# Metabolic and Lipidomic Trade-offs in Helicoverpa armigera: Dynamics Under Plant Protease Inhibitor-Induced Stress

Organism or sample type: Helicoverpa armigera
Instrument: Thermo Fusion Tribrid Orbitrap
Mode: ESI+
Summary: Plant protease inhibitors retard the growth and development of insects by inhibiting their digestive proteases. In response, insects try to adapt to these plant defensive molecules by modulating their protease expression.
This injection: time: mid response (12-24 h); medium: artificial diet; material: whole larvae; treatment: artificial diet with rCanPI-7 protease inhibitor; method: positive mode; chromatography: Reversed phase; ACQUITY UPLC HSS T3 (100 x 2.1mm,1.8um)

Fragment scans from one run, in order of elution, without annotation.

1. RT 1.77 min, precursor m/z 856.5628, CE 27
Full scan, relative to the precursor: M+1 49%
481.229   1000
540.303   740
146.981   428
335.256   138
357.238   98
86.096   84

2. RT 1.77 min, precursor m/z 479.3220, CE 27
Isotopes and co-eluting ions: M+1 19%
479.322   1000
307.281   97
338.265   22
306.277   16
336.259   13
337.262   8
200.200   6

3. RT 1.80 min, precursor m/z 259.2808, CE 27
259.281   1000
241.270   99
85.101   12
148.841   8
86.104   6

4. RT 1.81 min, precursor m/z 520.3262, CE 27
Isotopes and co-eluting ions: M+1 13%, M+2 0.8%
184.072   1000
185.076   402
186.076   275
104.106   136
520.327   57
502.317   53
105.110   45
86.096   32

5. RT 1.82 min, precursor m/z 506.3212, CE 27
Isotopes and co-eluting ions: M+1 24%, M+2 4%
184.072   1000

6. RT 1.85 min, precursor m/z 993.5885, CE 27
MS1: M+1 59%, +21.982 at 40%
184.072   1000
518.321   374
104.106   186
500.310   88

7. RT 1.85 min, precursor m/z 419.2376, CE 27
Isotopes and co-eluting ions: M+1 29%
419.238   1000
271.150   16
185.077   13
359.216   6

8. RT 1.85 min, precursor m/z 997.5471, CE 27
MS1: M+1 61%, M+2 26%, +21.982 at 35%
335.256   1000
337.272   73
476.276   45
458.264   35

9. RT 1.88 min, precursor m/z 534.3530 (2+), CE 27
227.199   1000
133.085   149
89.059   138
177.111   50
228.202   43
87.044   37
99.044   34
155.069   34
534.346   34

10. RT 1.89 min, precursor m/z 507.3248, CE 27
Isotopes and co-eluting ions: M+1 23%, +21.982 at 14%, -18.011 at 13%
184.072   1000
185.076   240

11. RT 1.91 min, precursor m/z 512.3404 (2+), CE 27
227.199   1000
133.085   162
89.059   135
177.111   53
228.202   43
99.044   35
87.044   35
155.069   34

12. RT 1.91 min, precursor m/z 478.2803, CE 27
306.277   1000
337.262   655
335.256   162
336.259   149
200.200   118

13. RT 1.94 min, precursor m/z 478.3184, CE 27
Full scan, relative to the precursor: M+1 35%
478.319   1000
306.277   68
337.262   40
335.256   10
336.260   8
200.200   8

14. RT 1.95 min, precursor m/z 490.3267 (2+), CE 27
227.199   1000
207.100   181
133.085   147
89.059   136
431.214   109
473.396   53
177.111   48
104.107   46
155.069   43
228.202   40
87.044   36
99.044   36

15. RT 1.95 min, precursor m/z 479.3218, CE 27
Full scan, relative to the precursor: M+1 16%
479.322   1000
307.281   44
338.264   12
336.259   7
306.277   7

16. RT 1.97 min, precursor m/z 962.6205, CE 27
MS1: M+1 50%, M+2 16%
227.199   1000
89.059   90
133.085   85
99.044   32
87.044   31

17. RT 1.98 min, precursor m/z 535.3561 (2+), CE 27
227.199   1000
228.202   422
133.085   183
89.059   172
87.044   54
229.205   48
99.044   46
177.111   45
155.069   38

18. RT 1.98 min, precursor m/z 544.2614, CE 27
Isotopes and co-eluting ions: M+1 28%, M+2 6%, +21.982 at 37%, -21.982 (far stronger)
207.997   1000
457.230   646
337.272   432
184.072   336
439.219   207
120.965   193
544.262   120
133.100   57
359.253   54
104.106   45
110.021   36
227.199   35
377.263   33
176.991   31

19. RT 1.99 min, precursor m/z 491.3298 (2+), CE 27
227.199   1000
228.202   479
133.085   180
89.059   162
207.100   122
208.104   68
432.218   59
229.205   55
474.400   54
177.111   51
99.044   49
337.271   48
87.044   48
155.069   45
134.088   30

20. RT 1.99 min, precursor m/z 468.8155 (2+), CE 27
227.199   1000
184.072   666
104.107   242
228.202   219
133.085   162
89.059   149
450.295   68
177.111   51
155.069   45
99.044   44
87.044   40

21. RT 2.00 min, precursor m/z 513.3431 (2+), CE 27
227.199   1000
228.202   437
89.059   170
133.085   166
229.205   57
177.111   50
99.044   46
87.044   46
155.069   39
134.089   33

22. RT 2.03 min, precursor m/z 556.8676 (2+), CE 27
227.199   1000
228.202   186
133.085   182
89.059   169
497.203   84
104.106   83
87.044   54
177.111   54
99.044   35
162.955   34
173.500   32
155.069   30

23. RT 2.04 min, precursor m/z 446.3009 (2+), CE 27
227.199   1000
133.085   150
89.059   134
99.044   46
155.069   45
177.111   43
228.202   38
87.044   37
360.026   37
95.085   30

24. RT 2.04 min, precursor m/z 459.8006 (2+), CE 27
227.199   1000
89.059   169
133.085   143
87.043   50
155.069   45
95.085   36
111.043   34
363.307   33
99.043   31

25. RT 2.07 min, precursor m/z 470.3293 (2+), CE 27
227.199   1000
133.085   237
89.059   210
177.111   92
228.202   55
87.044   32

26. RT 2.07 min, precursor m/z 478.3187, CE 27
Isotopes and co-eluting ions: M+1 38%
478.319   1000
306.277   140
337.264   47
336.259   14
335.256   12
200.199   9
342.208   8
95.085   7
81.069   5

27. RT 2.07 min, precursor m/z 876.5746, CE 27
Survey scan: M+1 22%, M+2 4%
227.199   1000
228.202   644
229.205   156
89.059   128
133.085   83
99.044   41
87.044   36

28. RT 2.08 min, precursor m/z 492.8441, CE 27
227.199   1000
89.059   245
228.202   203
133.085   191
177.111   52
87.044   36

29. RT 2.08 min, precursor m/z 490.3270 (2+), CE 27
227.199   1000
207.100   178
133.085   141
89.059   121
473.396   50
177.111   45
155.069   41
228.202   40
87.044   38
99.044   35

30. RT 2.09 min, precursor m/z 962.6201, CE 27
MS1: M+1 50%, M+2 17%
227.199   1000
89.059   88
133.085   70
87.044   32
